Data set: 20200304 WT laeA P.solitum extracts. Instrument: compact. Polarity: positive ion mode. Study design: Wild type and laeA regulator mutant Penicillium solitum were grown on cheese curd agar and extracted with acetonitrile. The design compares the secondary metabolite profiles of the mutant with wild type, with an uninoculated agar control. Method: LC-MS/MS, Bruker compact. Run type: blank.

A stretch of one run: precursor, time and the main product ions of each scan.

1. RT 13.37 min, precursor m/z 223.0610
mz 96.9391 intensity 27
mz 96.9653 intensity 13
mz 97.9677 intensity 100
mz 99.9356 intensity 11
mz 112.9356 intensity 12
mz 112.9594 intensity 10
mz 113.9383 intensity 14
mz 113.9627 intensity 31
mz 114.9469 intensity 10
mz 115.9514 intensity 12
mz 115.9753 intensity 9
mz 116.9720 intensity 52
mz 117.9772 intensity 10
mz 126.9648 intensity 25
mz 127.9777 intensity 25
mz 137.9640 intensity 16
mz 139.9808 intensity 10
mz 141.9550 intensity 12
mz 191.0019 intensity 29
mz 207.0309 intensity 22
mz 209.0078 intensity 9
mz 209.0440 intensity 10

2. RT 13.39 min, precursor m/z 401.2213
mz 95.0837 intensity 6
mz 113.9654 intensity 3
mz 115.9554 intensity 4
mz 125.0967 intensity 8
mz 129.0189 intensity 5
mz 129.9682 intensity 3
mz 138.9974 intensity 4
mz 143.0779 intensity 3
mz 149.0248 intensity 9
mz 151.0338 intensity 4
mz 174.9612 intensity 3
mz 189.0134 intensity 3
mz 189.0369 intensity 5
mz 237.0570 intensity 3
mz 283.2638 intensity 11
mz 283.3276 intensity 3
mz 289.1031 intensity 5
mz 296.2858 intensity 4
mz 311.2931 intensity 8
mz 324.8021 intensity 4
mz 384.2613 intensity 3
mz 399.3062 intensity 100

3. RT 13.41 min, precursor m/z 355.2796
mz 96.0874 intensity 6
mz 100.0782 intensity 4
mz 105.0703 intensity 5
mz 107.0821 intensity 7
mz 117.0680 intensity 4
mz 123.1179 intensity 4
mz 131.9518 intensity 4
mz 137.9617 intensity 4
mz 157.0962 intensity 4
mz 163.0169 intensity 4
mz 166.9831 intensity 4
mz 179.0070 intensity 6
mz 195.1898 intensity 4
mz 196.0978 intensity 4
mz 217.8326 intensity 4
mz 224.0767 intensity 4
mz 225.1287 intensity 4
mz 229.0616 intensity 4
mz 234.1781 intensity 5
mz 241.9530 intensity 4
mz 249.0822 intensity 4
mz 355.2781 intensity 100

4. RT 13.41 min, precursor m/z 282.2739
mz 95.0860 intensity 100
mz 96.0890 intensity 7
mz 97.0657 intensity 27
mz 97.1036 intensity 23
mz 98.1011 intensity 9
mz 100.0760 intensity 20
mz 105.0704 intensity 23
mz 107.0850 intensity 23
mz 109.1048 intensity 24
mz 111.0828 intensity 15
mz 111.1172 intensity 7
mz 114.0917 intensity 15
mz 119.0842 intensity 12
mz 121.1001 intensity 15
mz 123.1180 intensity 17
mz 133.0993 intensity 9
mz 135.1124 intensity 9
mz 163.1455 intensity 6
mz 190.8736 intensity 16
mz 200.8707 intensity 10
mz 208.8822 intensity 7
mz 242.2376 intensity 8

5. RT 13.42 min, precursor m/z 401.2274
mz 109.0955 intensity 3
mz 129.0110 intensity 3
mz 133.0597 intensity 3
mz 149.0198 intensity 6
mz 154.0381 intensity 2
mz 155.9711 intensity 3
mz 167.0149 intensity 3
mz 187.0246 intensity 3
mz 219.0927 intensity 3
mz 255.0780 intensity 3
mz 275.8815 intensity 3
mz 279.8122 intensity 3
mz 283.2693 intensity 11
mz 284.2661 intensity 4
mz 287.0951 intensity 3
mz 295.8765 intensity 3
mz 311.2874 intensity 12
mz 312.2958 intensity 3
mz 340.1409 intensity 3
mz 341.9446 intensity 2
mz 381.1468 intensity 2
mz 399.3077 intensity 100

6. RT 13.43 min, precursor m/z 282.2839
mz 95.0863 intensity 100
mz 97.0637 intensity 16
mz 97.1022 intensity 42
mz 98.1016 intensity 11
mz 100.0808 intensity 16
mz 105.0691 intensity 15
mz 106.0688 intensity 12
mz 107.0839 intensity 36
mz 108.0976 intensity 9
mz 109.0676 intensity 9
mz 109.1005 intensity 51
mz 110.1100 intensity 10
mz 113.9622 intensity 11
mz 114.0885 intensity 13
mz 115.9638 intensity 10
mz 116.1066 intensity 10
mz 119.0823 intensity 12
mz 121.1008 intensity 15
mz 125.0958 intensity 13
mz 133.0993 intensity 14
mz 135.1165 intensity 20
mz 200.8641 intensity 18

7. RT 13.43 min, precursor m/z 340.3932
mz 107.0854 intensity 6
mz 111.0857 intensity 5
mz 121.0949 intensity 7
mz 125.0919 intensity 8
mz 131.9370 intensity 7
mz 135.1173 intensity 8
mz 142.0041 intensity 5
mz 149.0254 intensity 5
mz 165.1759 intensity 5
mz 166.9479 intensity 6
mz 171.0007 intensity 5
mz 173.8675 intensity 8
mz 198.0396 intensity 7
mz 200.9761 intensity 5
mz 202.8846 intensity 5
mz 221.0935 intensity 6
mz 227.0895 intensity 6
mz 257.0593 intensity 6
mz 260.0527 intensity 5
mz 265.0225 intensity 7
mz 280.2742 intensity 6
mz 340.3932 intensity 100

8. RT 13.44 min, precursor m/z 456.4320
mz 102.0922 intensity 9
mz 171.0587 intensity 9
mz 200.1996 intensity 100
mz 218.2089 intensity 12
mz 227.2019 intensity 19
mz 242.0103 intensity 9
mz 256.2606 intensity 24
mz 259.0516 intensity 9
mz 269.1608 intensity 11
mz 283.2592 intensity 87
mz 284.2632 intensity 20
mz 286.0581 intensity 10
mz 289.8755 intensity 13
mz 302.9679 intensity 11
mz 312.1593 intensity 9
mz 336.1556 intensity 10
mz 346.1043 intensity 11
mz 356.1456 intensity 17
mz 369.2687 intensity 9
mz 391.2050 intensity 9
mz 399.2080 intensity 11
mz 456.4330 intensity 38

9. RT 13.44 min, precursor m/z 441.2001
mz 126.9696 intensity 30
mz 132.9801 intensity 31
mz 158.0143 intensity 67
mz 167.1070 intensity 35
mz 172.0045 intensity 38
mz 174.0151 intensity 41
mz 179.0793 intensity 46
mz 186.0354 intensity 36
mz 186.9997 intensity 48
mz 188.0279 intensity 40
mz 313.1073 intensity 34
mz 313.1410 intensity 42
mz 329.1048 intensity 45
mz 331.1108 intensity 100
mz 342.1118 intensity 84
mz 344.1317 intensity 34
mz 354.1208 intensity 31
mz 359.1591 intensity 32
mz 371.1715 intensity 36
mz 416.2061 intensity 34
mz 439.1961 intensity 36
mz 439.3289 intensity 49

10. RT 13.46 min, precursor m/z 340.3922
mz 95.0844 intensity 11
mz 97.0999 intensity 12
mz 108.0654 intensity 7
mz 117.9807 intensity 6
mz 121.1027 intensity 11
mz 130.0443 intensity 8
mz 145.0259 intensity 7
mz 149.9411 intensity 10
mz 151.1363 intensity 7
mz 157.0111 intensity 7
mz 162.0546 intensity 7
mz 168.8706 intensity 11
mz 170.1015 intensity 7
mz 174.1230 intensity 7
mz 176.0316 intensity 9
mz 185.1349 intensity 7
mz 187.0426 intensity 9
mz 256.2578 intensity 7
mz 257.2622 intensity 8
mz 267.1917 intensity 8
mz 298.2019 intensity 10
mz 340.3911 intensity 100

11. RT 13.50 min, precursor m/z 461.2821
mz 125.0237 intensity 6
mz 149.0395 intensity 11
mz 189.0138 intensity 7
mz 205.0505 intensity 7
mz 207.0328 intensity 9
mz 216.0538 intensity 7
mz 223.0611 intensity 33
mz 225.0468 intensity 13
mz 225.0761 intensity 6
mz 246.0224 intensity 9
mz 281.0504 intensity 8
mz 285.0062 intensity 10
mz 285.9999 intensity 8
mz 297.8124 intensity 7
mz 299.0626 intensity 30
mz 313.0840 intensity 8
mz 350.9993 intensity 8
mz 380.1214 intensity 7
mz 459.3225 intensity 12
mz 459.3686 intensity 7
mz 459.3995 intensity 8
mz 461.2874 intensity 100

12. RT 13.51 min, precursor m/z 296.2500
mz 95.0850 intensity 4
mz 97.0652 intensity 2
mz 97.1004 intensity 2
mz 100.0733 intensity 2
mz 102.0909 intensity 13
mz 107.0852 intensity 2
mz 109.1014 intensity 2
mz 111.0808 intensity 1
mz 114.0924 intensity 1
mz 115.9649 intensity 1
mz 116.1076 intensity 5
mz 116.9687 intensity 1
mz 117.9607 intensity 2
mz 121.0998 intensity 4
mz 128.1092 intensity 2
mz 135.0773 intensity 2
mz 135.1176 intensity 1
mz 144.1402 intensity 2
mz 149.1385 intensity 1
mz 172.1712 intensity 1
mz 256.2625 intensity 100
mz 257.2652 intensity 14

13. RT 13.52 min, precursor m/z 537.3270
mz 95.0835 intensity 31
mz 126.9646 intensity 23
mz 133.0858 intensity 31
mz 254.2734 intensity 33
mz 256.2612 intensity 100
mz 257.2675 intensity 32
mz 282.2825 intensity 40
mz 282.3059 intensity 44
mz 284.3164 intensity 24
mz 291.0463 intensity 22
mz 296.0689 intensity 24
mz 297.2885 intensity 22
mz 311.2992 intensity 61
mz 313.1768 intensity 25
mz 318.2385 intensity 28
mz 357.2137 intensity 25
mz 408.7846 intensity 27
mz 410.1615 intensity 22
mz 410.7955 intensity 24
mz 415.0895 intensity 23
mz 415.1352 intensity 23
mz 428.4516 intensity 25

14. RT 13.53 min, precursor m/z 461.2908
mz 116.0522 intensity 8
mz 144.9520 intensity 5
mz 149.0547 intensity 4
mz 157.1353 intensity 5
mz 184.0772 intensity 7
mz 191.0252 intensity 5
mz 207.0303 intensity 6
mz 208.0293 intensity 5
mz 223.0586 intensity 22
mz 224.0695 intensity 7
mz 225.0354 intensity 17
mz 226.0379 intensity 6
mz 263.8862 intensity 5
mz 281.0560 intensity 15
mz 297.0744 intensity 5
mz 299.0613 intensity 17
mz 304.2119 intensity 5
mz 346.1597 intensity 5
mz 459.2503 intensity 10
mz 459.3339 intensity 7
mz 459.3639 intensity 8
mz 461.2877 intensity 100

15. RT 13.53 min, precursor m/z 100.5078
mz 94.9430 intensity 8
mz 96.0080 intensity 25
mz 97.0090 intensity 100
mz 97.9296 intensity 8
mz 97.9508 intensity 20
mz 98.0047 intensity 29
mz 98.9384 intensity 12
mz 98.9605 intensity 41
mz 99.0007 intensity 9

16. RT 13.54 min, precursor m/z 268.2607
mz 97.0706 intensity 15
mz 100.0758 intensity 16
mz 102.0886 intensity 72
mz 105.0725 intensity 24
mz 106.0267 intensity 16
mz 107.0874 intensity 30
mz 109.1031 intensity 32
mz 110.0910 intensity 17
mz 111.1111 intensity 17
mz 119.0530 intensity 15
mz 130.9579 intensity 17
mz 135.1193 intensity 16
mz 136.0598 intensity 28
mz 156.9987 intensity 17
mz 171.9829 intensity 15
mz 175.0309 intensity 21
mz 191.0254 intensity 16
mz 196.0115 intensity 17
mz 217.9326 intensity 16
mz 228.2313 intensity 51
mz 229.2328 intensity 25
mz 268.2647 intensity 100

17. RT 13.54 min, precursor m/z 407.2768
mz 95.0898 intensity 7
mz 114.9733 intensity 4
mz 115.9583 intensity 4
mz 149.0237 intensity 100
mz 150.0298 intensity 12
mz 167.0378 intensity 7
mz 168.0277 intensity 4
mz 204.0499 intensity 5
mz 207.0390 intensity 4
mz 217.9696 intensity 4
mz 237.1223 intensity 6
mz 237.8737 intensity 4
mz 251.0272 intensity 4
mz 260.1205 intensity 6
mz 276.2474 intensity 4
mz 297.7994 intensity 5
mz 333.0638 intensity 4
mz 339.1581 intensity 4
mz 341.2551 intensity 4
mz 392.3098 intensity 4
mz 405.2625 intensity 49
mz 407.2744 intensity 16

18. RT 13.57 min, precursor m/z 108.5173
mz 95.9511 intensity 13
mz 97.0081 intensity 19
mz 97.9559 intensity 30
mz 98.9615 intensity 100
mz 99.9474 intensity 100
mz 100.9532 intensity 15
mz 101.9501 intensity 44
mz 102.9406 intensity 13
mz 103.9427 intensity 16
mz 103.9626 intensity 7
mz 104.0199 intensity 11
mz 104.9611 intensity 15
mz 105.0176 intensity 11
mz 106.0110 intensity 10

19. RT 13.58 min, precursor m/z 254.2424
mz 95.0851 intensity 25
mz 96.0806 intensity 10
mz 97.0623 intensity 11
mz 97.1002 intensity 12
mz 100.0749 intensity 22
mz 102.0900 intensity 100
mz 111.1184 intensity 12
mz 115.9638 intensity 22
mz 116.1076 intensity 54
mz 116.9726 intensity 14
mz 117.1092 intensity 9
mz 121.1054 intensity 11
mz 130.1200 intensity 17
mz 132.0821 intensity 8
mz 144.1368 intensity 26
mz 148.9976 intensity 8
mz 167.9920 intensity 8
mz 173.0092 intensity 7
mz 186.1788 intensity 8
mz 200.8681 intensity 7
mz 212.2391 intensity 11
mz 237.2271 intensity 8

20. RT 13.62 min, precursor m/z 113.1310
mz 95.0084 intensity 19
mz 97.0107 intensity 36
mz 98.9630 intensity 61
mz 98.9963 intensity 14
mz 99.9478 intensity 13
mz 100.9561 intensity 100
mz 101.9482 intensity 33
mz 102.9487 intensity 10
mz 103.9461 intensity 42
mz 104.0166 intensity 10

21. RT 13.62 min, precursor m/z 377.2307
mz 105.0298 intensity 3
mz 111.0781 intensity 3
mz 117.0921 intensity 15
mz 122.0309 intensity 4
mz 127.1123 intensity 3
mz 133.9851 intensity 3
mz 149.0230 intensity 100
mz 150.0227 intensity 24
mz 154.9946 intensity 3
mz 163.0338 intensity 3
mz 193.9712 intensity 4
mz 196.9656 intensity 3
mz 197.8410 intensity 3
mz 213.0301 intensity 3
mz 215.7971 intensity 3
mz 221.8689 intensity 4
mz 234.8405 intensity 3
mz 247.0910 intensity 8
mz 259.9666 intensity 3
mz 262.8645 intensity 4
mz 317.2414 intensity 3
mz 375.2595 intensity 3

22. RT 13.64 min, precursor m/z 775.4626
mz 103.0805 intensity 4
mz 127.1102 intensity 3
mz 156.1154 intensity 4
mz 287.0851 intensity 4
mz 328.7504 intensity 4
mz 333.0635 intensity 4
mz 338.1895 intensity 4
mz 368.1834 intensity 3
mz 374.3235 intensity 4
mz 375.2535 intensity 4
mz 399.2161 intensity 100
mz 399.2874 intensity 5
mz 400.2208 intensity 23
mz 401.2333 intensity 5
mz 423.2203 intensity 5
mz 427.2379 intensity 16
mz 430.0193 intensity 4
mz 430.2733 intensity 4
mz 538.7463 intensity 4
mz 611.9872 intensity 4
mz 644.4500 intensity 5
mz 773.4339 intensity 5

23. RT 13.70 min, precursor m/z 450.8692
mz 184.0265 intensity 4
mz 282.2754 intensity 7
mz 282.2932 intensity 7
mz 304.2531 intensity 6
mz 308.2464 intensity 7
mz 308.7380 intensity 37
mz 308.7852 intensity 5
mz 309.2377 intensity 100
mz 309.7407 intensity 31
mz 310.2441 intensity 9
mz 310.7397 intensity 3
mz 311.2622 intensity 5
mz 325.2473 intensity 6
mz 336.1970 intensity 7
mz 339.2031 intensity 22
mz 339.2724 intensity 3
mz 340.2098 intensity 6
mz 341.2038 intensity 14
mz 353.2132 intensity 6
mz 354.2034 intensity 6
mz 449.2931 intensity 41
mz 449.3588 intensity 59

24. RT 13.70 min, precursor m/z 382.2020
mz 141.9963 intensity 39
mz 155.0024 intensity 37
mz 156.0099 intensity 41
mz 158.0063 intensity 31
mz 167.0344 intensity 29
mz 168.0086 intensity 71
mz 170.0130 intensity 32
mz 172.0109 intensity 40
mz 174.0075 intensity 100
mz 184.0013 intensity 86
mz 184.0347 intensity 42
mz 186.0221 intensity 61
mz 188.0217 intensity 60
mz 223.0697 intensity 31
mz 334.1797 intensity 41
mz 335.1862 intensity 33
mz 335.2100 intensity 34
mz 336.1989 intensity 52
mz 351.2001 intensity 45
mz 352.1944 intensity 56
mz 353.2239 intensity 42
mz 354.2045 intensity 95

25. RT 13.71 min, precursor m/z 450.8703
mz 112.0749 intensity 5
mz 114.0917 intensity 3
mz 133.0842 intensity 3
mz 282.2815 intensity 5
mz 308.2415 intensity 5
mz 308.7411 intensity 33
mz 308.8250 intensity 3
mz 309.2368 intensity 100
mz 309.7387 intensity 39
mz 310.2479 intensity 3
mz 310.7455 intensity 4
mz 311.2681 intensity 3
mz 325.2645 intensity 3
mz 325.7479 intensity 3
mz 337.2375 intensity 3
mz 339.1988 intensity 10
mz 340.2144 intensity 4
mz 341.2029 intensity 6
mz 354.2113 intensity 3
mz 369.9782 intensity 3
mz 449.2899 intensity 47
mz 449.3623 intensity 39

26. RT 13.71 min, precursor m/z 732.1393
mz 281.2740 intensity 13
mz 282.2787 intensity 37
mz 283.2745 intensity 6
mz 304.2623 intensity 9
mz 308.2396 intensity 8
mz 308.7363 intensity 38
mz 309.2360 intensity 88
mz 309.7360 intensity 36
mz 310.7406 intensity 7
mz 338.1956 intensity 14
mz 339.2036 intensity 29
mz 340.1933 intensity 7
mz 448.8708 intensity 7
mz 449.3747 intensity 50
mz 449.8724 intensity 100
mz 450.3749 intensity 40
mz 450.8730 intensity 47
mz 451.3729 intensity 39
mz 451.8686 intensity 23
mz 452.3737 intensity 8
mz 452.8679 intensity 6
mz 619.4647 intensity 6

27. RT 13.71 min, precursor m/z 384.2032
mz 127.9870 intensity 43
mz 145.9886 intensity 46
mz 153.9947 intensity 45
mz 154.9957 intensity 34
mz 155.9918 intensity 47
mz 157.0137 intensity 34
mz 157.9853 intensity 33
mz 159.9810 intensity 34
mz 170.0136 intensity 100
mz 172.0082 intensity 55
mz 176.0130 intensity 44
mz 184.0034 intensity 65
mz 184.0277 intensity 63
mz 186.0154 intensity 60
mz 196.0425 intensity 43
mz 198.0193 intensity 49
mz 198.0316 intensity 46
mz 198.0542 intensity 40
mz 336.1995 intensity 39
mz 352.1852 intensity 33
mz 353.1964 intensity 59
mz 354.2202 intensity 56

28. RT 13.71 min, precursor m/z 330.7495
mz 95.0852 intensity 48
mz 109.1017 intensity 45
mz 114.0884 intensity 58
mz 119.0884 intensity 36
mz 140.1101 intensity 22
mz 142.9856 intensity 26
mz 160.9970 intensity 39
mz 168.0080 intensity 30
mz 170.0130 intensity 46
mz 172.0063 intensity 30
mz 177.1057 intensity 34
mz 182.0293 intensity 26
mz 186.0120 intensity 39
mz 186.1189 intensity 23
mz 187.0266 intensity 27
mz 200.0415 intensity 25
mz 222.0632 intensity 24
mz 253.1681 intensity 23
mz 308.7354 intensity 100
mz 309.2414 intensity 73
mz 309.7434 intensity 40
mz 329.2390 intensity 40

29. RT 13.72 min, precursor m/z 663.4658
mz 170.0097 intensity 8
mz 172.0256 intensity 8
mz 184.0274 intensity 25
mz 198.0444 intensity 21
mz 202.0379 intensity 17
mz 223.0995 intensity 11
mz 237.1114 intensity 9
mz 254.1027 intensity 11
mz 335.1976 intensity 25
mz 336.1984 intensity 60
mz 337.2077 intensity 7
mz 338.1962 intensity 47
mz 339.2131 intensity 12
mz 340.1961 intensity 9
mz 352.2110 intensity 10
mz 353.2111 intensity 55
mz 354.2089 intensity 100
mz 355.2108 intensity 14
mz 381.2055 intensity 73
mz 382.2023 intensity 75
mz 383.1998 intensity 21
mz 383.2329 intensity 8

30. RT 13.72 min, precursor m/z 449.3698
mz 95.0874 intensity 34
mz 109.0982 intensity 29
mz 123.1232 intensity 29
mz 126.0917 intensity 45
mz 151.1102 intensity 34
mz 182.0263 intensity 31
mz 184.0304 intensity 42
mz 185.0385 intensity 36
mz 186.1136 intensity 41
mz 198.0447 intensity 29
mz 241.0961 intensity 33
mz 247.2441 intensity 29
mz 308.7350 intensity 75
mz 309.2339 intensity 100
mz 309.2711 intensity 29
mz 309.7359 intensity 76
mz 336.2047 intensity 44
mz 337.2277 intensity 29
mz 339.2119 intensity 99
mz 341.1995 intensity 49
mz 353.2097 intensity 69
mz 354.2047 intensity 70
